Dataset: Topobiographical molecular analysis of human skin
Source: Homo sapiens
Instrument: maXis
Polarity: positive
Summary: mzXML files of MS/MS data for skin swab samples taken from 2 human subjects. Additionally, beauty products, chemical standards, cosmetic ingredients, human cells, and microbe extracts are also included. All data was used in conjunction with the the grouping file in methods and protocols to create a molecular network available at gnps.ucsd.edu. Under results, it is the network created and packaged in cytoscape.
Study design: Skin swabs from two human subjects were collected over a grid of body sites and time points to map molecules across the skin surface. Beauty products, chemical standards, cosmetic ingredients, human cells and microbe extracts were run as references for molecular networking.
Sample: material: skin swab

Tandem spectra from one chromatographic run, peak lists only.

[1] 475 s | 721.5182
719.481	92
718.482	42
717.436	42
702.521	63
686.446	53
659.106	55
650.270	53
633.437	50
463.406	53
458.318	50
457.791	50
455.357	53
427.346	50
377.245	50
349.155	53
337.197	55
311.297	100
283.137	53
158.098	61
145.961	55
123.128	50
91.051	50

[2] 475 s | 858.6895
856.482	22
842.626	44
841.617	100
696.598	26
667.462	22
585.310	22
577.572	24
485.249	35
392.078	25
339.735	27
339.320	24
295.052	22
270.194	23
225.130	22
221.147	25
181.116	21
177.113	34
159.102	23
157.090	40
115.075	21
109.100	27
89.061	26

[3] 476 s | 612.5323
597.488	4
596.482	33
595.577	4
595.476	100
551.450	6
507.418	5
500.205	4
415.361	4
372.232	5
371.226	15
358.338	8
357.336	9
353.215	5
333.204	4
313.308	14
299.269	4
269.283	5
265.159	6
221.139	5
207.055	4
177.110	17
133.084	16

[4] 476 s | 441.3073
439.358	9
439.312	16
425.346	10
405.321	7
404.336	7
401.276	13
362.333	25
361.328	100
339.321	8
309.275	11
273.180	7
244.176	7
217.189	7
197.107	9
189.161	8
187.083	7
178.129	7
169.105	7
151.097	32
148.083	8
144.072	8
133.087	12

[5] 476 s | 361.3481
315.690	7
285.215	6
227.175	6
164.078	19
163.075	100
155.175	6
151.092	11
149.025	18
134.088	7
133.091	6
105.031	38

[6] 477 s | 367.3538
365.137	100
339.318	5
333.313	5
302.309	6
302.267	6
273.261	12
255.212	6
247.241	6
205.193	6
199.150	10
193.199	6
173.131	7
159.120	7
158.989	6
151.148	9
147.116	10
145.102	16
143.083	9
142.077	5
124.147	5
117.067	8
112.119	6

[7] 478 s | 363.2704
259.249	9
243.099	9
233.225	10
167.064	9
164.080	23
163.074	24
157.100	9
156.978	10
151.094	9
150.026	11
149.024	100
133.098	12
121.036	9
106.038	11
105.035	12

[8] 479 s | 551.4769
537.987	7
485.258	8
471.365	12
419.377	8
357.331	21
328.201	11
327.202	55
314.318	9
313.310	33
283.174	13
269.284	12
265.166	18
239.151	11
225.255	10
221.138	25
177.112	33
134.086	7
133.085	100
131.070	7
117.094	7
111.117	11
97.101	9

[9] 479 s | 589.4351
587.438	36
571.877	49
566.295	67
529.352	69
522.435	67
493.406	44
385.914	49
315.277	49
311.269	49
310.046	56
309.183	41
254.142	51
250.152	100
237.101	49
147.047	54
133.086	56
121.103	64

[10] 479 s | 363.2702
247.130	10
164.083	11
163.074	43
158.967	14
151.096	14
150.030	14
149.023	100
133.100	16
121.030	13
106.036	23
105.034	38

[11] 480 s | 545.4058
498.486	50
494.411	55
466.410	61
450.381	64
449.383	86
435.353	52
404.764	55
372.323	50
337.117	52
333.171	93
329.245	50
311.297	48
293.214	48
271.238	48
245.127	48
240.145	50
239.151	100
177.112	52
149.062	98
128.066	55
117.084	55
109.098	48

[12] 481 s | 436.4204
421.378	6
420.376	33
419.373	100
375.345	2
357.334	3
313.311	7
286.284	2
269.281	3
196.127	3
195.122	49
177.112	10
155.178	2
151.094	3
133.086	12
111.115	3
107.068	2
